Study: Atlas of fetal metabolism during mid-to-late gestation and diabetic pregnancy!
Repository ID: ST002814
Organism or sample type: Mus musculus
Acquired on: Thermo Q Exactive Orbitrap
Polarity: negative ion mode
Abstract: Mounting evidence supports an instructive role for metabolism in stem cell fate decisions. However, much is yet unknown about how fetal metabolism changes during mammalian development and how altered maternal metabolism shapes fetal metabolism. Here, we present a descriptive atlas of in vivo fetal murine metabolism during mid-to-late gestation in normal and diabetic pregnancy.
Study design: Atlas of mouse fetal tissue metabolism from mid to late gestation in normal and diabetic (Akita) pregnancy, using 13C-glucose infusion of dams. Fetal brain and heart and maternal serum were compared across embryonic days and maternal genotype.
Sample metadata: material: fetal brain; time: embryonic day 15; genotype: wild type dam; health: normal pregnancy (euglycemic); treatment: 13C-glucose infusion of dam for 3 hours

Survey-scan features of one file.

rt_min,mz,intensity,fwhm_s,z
18.61,178.9323,9.1e4,34,-
18.61,187.9326,7.7e4,21,-
18.61,116.9702,7.0e4,14,-
18.61,548.7431,6.3e4,14,-
18.61,328.8475,5.1e4,17,-
18.61,384.8137,4.1e4,14,-
18.61,388.8501,3.6e4,14,-
18.61,269.8787,2.8e4,27,-
18.67,304.8680,2.4e5,27,-
18.67,464.7609,2.0e5,14,-
18.67,382.8160,1.5e5,17,-
18.67,262.8765,1.0e5,34,-
18.67,216.9292,6.1e4,37,-
18.67,426.8055,5.3e4,14,-
18.67,520.7264,2.9e4,14,-
18.67,182.9025,2.7e4,34,-
18.67,138.9452,2.3e4,14,-
18.73,398.7897,1.6e5,27,-
18.73,442.7795,1.2e5,27,-
18.73,404.8236,1.1e5,24,-
18.73,482.7328,6.8e4,34,-
18.73,564.7170,6.7e4,14,-
18.73,160.9393,5.7e4,31,-
18.73,72.9727,4.3e4,31,-
18.73,602.6727,4.3e4,17,-
18.73,642.6903,4.3e4,23,-
18.73,664.6723,3.7e4,20,-
18.73,360.8343,3.6e4,24,-
18.78,116.9243,1.7e5,27,-
18.78,480.7349,1.5e5,31,-
18.78,161.9557,1.1e5,34,-
18.78,344.8214,9.1e4,27,-
18.78,580.6909,7.7e4,23,-
18.78,72.9609,7.0e4,20,-
18.78,98.9465,5.9e4,20,-
18.78,116.9509,5.5e4,34,-
18.78,400.7877,4.9e4,31,-
18.78,618.6463,4.5e4,44,-
18.78,542.7344,4.4e4,27,-
18.78,504.7793,4.4e4,38,-
18.78,582.6888,3.7e4,27,-
18.78,536.7000,2.5e4,48,-
18.78,780.6018,2.2e4,27,-
18.84,238.8962,1.5e5,31,-
18.84,266.0093,7.2e4,89,-
18.84,460.7513,7.1e4,31,-
18.84,244.9303,6.4e4,37,-
18.84,202.8998,5.3e4,27,-
18.84,598.6629,5.2e4,58,-
18.84,284.8841,5.1e4,31,-
18.84,376.8080,4.9e4,24,-
18.84,138.9567,4.8e4,34,-
18.84,660.6632,4.1e4,38,-
18.84,680.6453,3.5e4,27,-
18.84,220.9205,3.5e4,31,-
18.84,718.6014,3.4e4,27,-
18.84,678.6384,3.3e4,45,-
18.84,95.9938,2.9e4,27,-
18.84,224.8819,2.5e4,23,-
18.84,340.8281,2.5e4,72,-
18.84,220.8969,2.3e4,23,-
18.84,365.9648,2.1e4,38,-
18.84,250.1433,1.8e4,30,-
18.84,619.6768,1.7e4,24,-
18.89,177.9297,2.1e5,27,-
18.89,458.7533,2.1e5,31,-
18.89,115.9738,2.0e5,31,-
18.89,474.7271,2.0e5,38,-
18.89,414.7637,1.9e5,31,-
18.89,116.9910,1.8e5,41,-
18.89,141.9718,1.7e5,34,-
18.89,116.9621,1.7e5,41,-
18.89,496.7088,1.7e5,48,-
18.89,97.9821,1.7e5,34,-
18.89,240.8559,1.5e5,24,-
18.89,512.6824,1.4e5,55,-
18.89,430.7372,1.3e5,27,-
18.89,160.9248,1.2e5,38,-
18.89,400.8132,1.2e5,27,-
18.89,301.8264,1.1e5,24,-
18.89,116.9613,1.1e5,38,-
18.89,382.8419,1.0e5,27,-
18.89,198.8723,8.6e4,34,-
18.89,658.6648,8.5e4,41,-
18.89,596.6647,8.4e4,58,-
18.89,198.8939,8.2e4,24,-
18.89,116.9634,7.8e4,34,-
18.89,160.9546,7.7e4,34,-
18.89,340.8115,7.6e4,20,1
18.89,236.8195,7.5e4,24,-
18.89,416.7615,7.2e4,27,-
18.89,198.9131,7.1e4,27,-
18.89,97.9633,6.9e4,27,-
18.89,236.8720,6.9e4,27,-
18.89,620.7087,6.8e4,34,-
18.89,154.8922,6.8e4,31,-
18.89,100.9629,6.8e4,38,-
18.89,674.6380,6.7e4,51,-
18.89,514.6802,6.2e4,55,-
18.89,236.8698,6.0e4,24,-
18.89,160.9533,5.9e4,34,-
18.89,198.9112,5.7e4,27,-
18.89,392.7820,5.6e4,20,-
18.89,158.9484,5.5e4,37,-
18.89,116.9646,5.2e4,31,-
18.89,161.0012,4.9e4,34,-
18.89,116.9491,4.8e4,24,-
18.89,598.7268,4.7e4,24,-
18.89,522.7511,4.6e4,31,-
18.89,182.9087,4.3e4,27,-
18.89,198.9366,4.3e4,41,-
18.89,196.9243,4.1e4,31,-
18.89,138.9215,4.1e4,37,-
18.89,115.0149,4.0e4,34,-
18.89,440.7676,4.0e4,27,-
18.89,198.9769,3.9e4,27,-
18.89,734.5758,3.8e4,31,-
18.89,154.9198,3.8e4,17,-
18.89,298.8745,3.7e4,34,-
18.89,236.7623,3.7e4,20,-
18.89,362.8581,3.6e4,24,-
18.89,182.9961,3.3e4,69,-
18.89,154.9646,3.2e4,24,-
18.89,240.8944,3.2e4,27,-
18.89,720.6644,3.2e4,34,-
18.89,154.8621,3.1e4,20,-
18.89,578.6848,2.9e4,34,-
18.89,144.9527,2.8e4,34,-
18.89,197.9195,2.8e4,17,-
18.89,310.8368,2.8e4,17,-
18.89,627.6638,2.7e4,31,-
18.89,210.8802,2.7e4,24,-
18.89,636.6179,2.3e4,55,-
18.89,240.8620,2.3e4,17,-
18.89,874.4854,2.2e4,34,-
18.89,478.7238,2.2e4,41,-
18.89,302.8558,2.2e4,24,-
18.89,620.6440,2.2e4,41,-
18.89,818.5581,2.1e4,38,-
18.89,403.7800,2.0e4,21,-
18.89,686.6276,2.0e4,24,-
18.89,138.8960,1.8e4,23,-
18.89,160.9336,1.8e4,23,-
18.89,138.9821,1.8e4,27,-
18.89,185.0268,1.7e4,41,-
18.89,705.6057,1.7e4,27,-
18.89,552.6739,1.7e4,58,-
18.89,362.7933,1.6e4,24,-
18.95,438.7693,2.3e5,27,-
18.95,536.7268,2.0e5,38,1
18.95,242.8936,1.8e5,27,-
18.95,256.8685,1.6e5,27,-
18.95,360.8600,1.3e5,27,-
18.95,232.9036,1.2e5,31,-
18.95,72.9748,1.1e5,21,-
18.95,476.7251,9.8e4,34,-
18.95,222.9222,9.7e4,41,-
18.95,574.6824,9.5e4,48,-
18.95,174.9224,9.3e4,31,-
18.95,636.6827,8.7e4,51,-
18.95,558.7086,8.7e4,48,1
18.95,159.0047,8.4e4,44,-
18.95,285.8525,8.3e4,27,-
18.95,498.7712,8.1e4,27,-
18.95,179.9090,6.9e4,20,-
18.95,203.9066,6.8e4,31,-
18.95,498.7069,6.6e4,61,-
18.95,159.9636,6.2e4,31,-
18.95,202.9163,6.0e4,65,-
18.95,182.9379,5.9e4,27,-
18.95,612.6383,4.9e4,55,-
18.95,219.8806,4.8e4,20,-
18.95,696.6200,4.8e4,51,1
18.95,184.9341,4.7e4,17,-
18.95,634.6197,4.5e4,45,-
18.95,141.9529,4.2e4,34,-
18.95,401.7818,4.1e4,20,-
18.95,138.9586,4.1e4,38,-
18.95,176.9372,4.0e4,38,-
18.95,179.9278,3.8e4,34,-
18.95,114.9786,3.5e4,34,-
18.95,184.9883,3.5e4,45,-
18.95,130.9734,3.5e4,41,-
18.95,378.7675,3.4e4,24,-
18.95,296.8221,3.3e4,17,-
18.95,150.9453,3.3e4,41,-
18.95,244.8917,3.2e4,27,-
18.95,238.8836,3.2e4,24,-
18.95,500.7697,3.0e4,17,-
18.95,834.5317,3.0e4,41,-
18.95,384.8398,2.9e4,27,-
18.95,566.6953,2.9e4,38,-
18.95,363.8264,2.9e4,17,-
18.95,303.8244,2.9e4,20,-
18.95,184.9509,2.8e4,145,-
18.95,118.9697,2.8e4,24,-
18.95,138.9897,2.8e4,24,-
18.95,139.9915,2.8e4,27,-
18.95,163.9350,2.7e4,38,-
18.95,622.7069,2.7e4,31,-
18.95,516.7178,2.7e4,48,-
18.95,508.7304,2.6e4,41,-
18.95,141.9780,2.5e4,24,-
18.95,836.5299,2.4e4,41,-
18.95,616.6733,2.2e4,41,-
18.95,872.4861,2.0e4,38,-
18.95,190.8902,2.0e4,34,-
18.95,500.7049,1.8e4,21,-
18.95,385.8081,1.6e4,24,-
19.01,116.9543,1.8e5,31,-
19.01,520.7528,1.2e5,41,-
19.01,172.9154,1.2e5,97,-
19.01,134.9684,1.1e5,38,-
19.01,194.9476,1.0e5,62,-
19.01,116.9927,9.6e4,27,-
19.01,182.9350,9.2e4,141,-
19.01,116.9523,8.8e4,34,-
19.01,156.9378,7.6e4,93,-
19.01,150.9576,6.7e4,55,-
19.01,160.8930,5.3e4,31,-
19.01,160.9715,5.3e4,58,-
19.01,314.8492,5.0e4,31,-
19.01,432.7351,5.0e4,34,-
19.01,118.9999,4.8e4,34,-
19.01,638.6811,4.8e4,34,-
19.01,243.9791,4.3e4,266,-
19.01,676.6366,4.2e4,55,1
19.01,198.8285,3.8e4,20,-
19.01,222.0193,3.8e4,41,-
19.01,158.9099,3.5e4,27,-
19.01,184.9321,3.4e4,155,-
19.01,74.9723,3.1e4,27,-
19.01,134.9237,3.0e4,41,-
19.01,614.6363,3.0e4,51,-
19.01,736.6379,3.0e4,38,-
19.01,617.6719,2.8e4,35,-
19.01,738.6371,2.7e4,24,-
19.01,118.9417,2.5e4,31,-
19.01,714.5920,2.4e4,41,-
19.01,636.6514,2.3e4,21,-
19.01,856.5107,1.9e4,38,-
19.01,129.9985,1.4e4,23,-
19.06,116.9235,1.5e5,24,-
19.06,72.9703,4.7e4,31,-
19.06,576.6807,4.2e4,48,-
19.06,116.9475,4.0e4,17,-
19.06,712.5937,3.5e4,55,-
19.06,796.5759,3.1e4,34,-
19.06,567.6940,2.5e4,48,-
19.06,586.6722,2.5e4,21,-
19.06,72.9766,1.9e4,14,-
19.06,220.9269,1.8e4,61,-
19.12,72.9757,4.5e4,21,-
19.12,758.6192,2.3e4,44,-
19.12,94.9687,1.8e4,120,-
19.18,628.6634,2.5e4,51,-
19.18,575.6818,2.4e4,41,-
19.18,497.7397,2.4e4,35,-
19.18,158.9356,2.1e4,76,-
19.18,509.7295,1.5e4,35,-
19.24,774.5923,1.7e4,25,-
19.24,736.5730,1.7e4,31,-
19.24,728.6184,1.5e4,24,-
19.30,253.2159,1.3e4,87,-
19.30,91.0295,1.2e4,97,-
19.35,608.6870,1.3e4,17,-
19.41,183.0284,6.3e4,120,-
19.41,72.9702,1.4e4,20,-
19.47,116.9707,8.7e4,27,-
19.47,117.9530,1.5e4,37,-
19.47,178.9016,1.3e4,218,-
19.47,534.7073,1.2e4,24,-
19.52,183.0298,4.6e4,24,-
19.58,522.7239,1.3e4,31,-
19.58,514.7072,1.2e4,31,-
19.69,182.9546,6.6e4,131,-
19.69,396.7940,2.1e4,61,-
19.69,184.8929,1.6e4,49,-
19.69,272.8364,1.4e4,31,-
19.69,392.7724,1.4e4,24,-
19.69,496.7516,1.2e4,45,-
19.75,336.8074,1.9e4,28,-
19.75,380.8207,1.9e4,41,-
19.75,370.8031,1.9e4,31,-
19.75,470.7590,1.4e4,34,-
19.81,294.8500,2.2e4,41,-
19.81,442.7669,1.4e4,28,-
19.81,256.8945,1.2e4,41,-
19.86,254.8615,4.9e4,86,-
19.86,376.7979,2.8e4,28,-
19.86,266.8915,1.9e4,38,-
19.86,324.8545,1.7e4,17,-
19.86,466.7589,1.5e4,21,-
19.86,426.8063,1.3e4,25,-
19.86,256.8620,1.2e4,24,-
19.92,210.9247,4.9e4,39,-
19.92,382.8162,4.1e4,25,-
19.92,364.8467,1.4e4,21,-
19.92,332.8641,1.1e4,32,-
19.99,183.0273,5.9e4,21,-
19.99,304.8680,4.7e4,35,-
19.99,278.8763,3.3e4,24,-
19.99,360.8237,2.7e4,32,-
19.99,320.8323,2.0e4,35,-
19.99,448.7875,2.0e4,28,-
19.99,386.8246,1.5e4,18,-
19.99,408.8056,1.1e4,21,-
20.04,326.8498,7.0e4,32,-
20.04,216.9296,4.4e4,39,-
20.04,250.9174,2.6e4,35,-
20.04,344.8499,2.5e4,56,-
20.04,366.8423,2.4e4,32,-
20.04,222.9096,2.0e4,28,-
20.04,330.8580,2.0e4,63,-
20.04,206.9097,1.9e4,39,-
20.04,426.7932,1.7e4,24,-
20.04,306.0017,1.5e4,46,-
20.04,240.8886,1.3e4,32,-
20.04,187.9327,1.3e4,25,-
20.04,182.9422,1.3e4,101,-
20.10,238.8877,5.4e4,49,-
20.10,270.8919,4.7e4,46,-
20.10,182.8987,3.1e4,25,-
20.10,282.9016,2.5e4,46,-
20.10,182.9793,2.2e4,46,-
20.10,287.9913,1.4e4,32,-
20.10,310.8839,1.3e4,56,-
20.10,174.9164,1.3e4,70,-
20.10,352.8395,1.2e4,88,-
20.16,244.9045,1.1e5,53,-
20.16,182.9904,6.9e4,43,-
20.16,310.8759,4.9e4,46,-
20.16,370.8507,2.7e4,60,-
20.16,392.8323,2.0e4,42,-
20.16,304.8590,1.8e4,53,-
20.16,432.8135,1.7e4,35,-
20.16,327.9834,1.6e4,60,-
20.16,292.8736,1.3e4,56,-
20.16,322.8696,1.2e4,63,-
20.22,288.8938,2.7e4,174,-
20.22,350.8684,1.8e4,81,-
20.22,118.0073,1.3e4,278,-
20.40,123.9448,3.5e4,21,-
20.51,171.9585,1.4e4,186,-
20.69,140.9764,8.7e4,186,-
20.69,134.9838,5.9e4,167,-
20.75,312.9004,1.9e4,160,-
20.80,354.8768,5.7e4,176,-
20.80,183.0294,4.2e4,32,-
20.92,266.9280,2.2e4,157,-
20.92,224.9141,1.5e4,173,-
20.92,94.9687,1.5e4,67,-
20.92,288.0689,1.5e4,166,-
20.98,352.8925,1.1e4,149,-
21.04,182.9547,6.6e4,181,-
21.04,376.8586,3.2e4,170,-
21.04,158.9423,2.1e4,170,-
21.04,173.9684,1.5e4,153,-
21.10,178.9739,2.8e4,164,-
21.10,252.9425,2.5e4,166,-
21.10,198.9480,1.5e4,163,-
21.10,232.9356,1.3e4,160,-
21.10,256.9146,1.2e4,160,-
21.21,254.9296,2.0e4,146,-
21.21,78.9574,1.7e4,245,-
21.27,294.9101,4.3e4,157,-
21.27,234.9434,3.4e4,160,-
21.27,276.9001,2.1e4,163,-
21.27,388.8518,1.4e4,171,-
21.33,160.9631,2.4e4,157,-
21.33,118.9498,1.5e4,170,-
21.39,254.9178,1.5e5,170,-
21.39,184.9661,1.2e5,208,-
21.39,336.8662,2.8e4,179,-
21.39,255.9173,1.8e4,157,-
21.44,194.9508,1.2e5,160,-
21.44,234.9313,1.7e4,169,-
21.44,94.9686,1.4e4,49,-
21.44,394.8576,1.3e4,169,-
21.51,154.9580,5.8e4,180,-
21.51,183.0276,4.9e4,35,-
21.51,370.8912,1.3e4,142,-
21.56,172.9687,2.4e5,180,-
21.56,200.9558,6.2e4,160,-
21.56,182.9954,1.9e4,111,-
21.56,300.9152,1.3e4,150,-
21.62,182.9451,2.4e4,39,-
21.62,268.9190,1.4e4,146,-
21.62,316.8909,1.4e4,174,-
21.68,182.9557,6.7e4,77,-
21.68,182.9759,2.2e4,202,-
21.74,182.9375,5.6e4,25,-
21.74,184.9888,2.2e4,94,-
21.74,232.9481,2.2e4,150,-
21.74,123.9448,1.9e4,28,-
21.74,372.8745,1.7e4,160,-
21.85,74.0231,1.6e4,303,-
21.85,447.9937,1.4e4,176,-
21.91,194.9629,1.7e4,150,-
21.91,276.9247,1.6e4,153,-
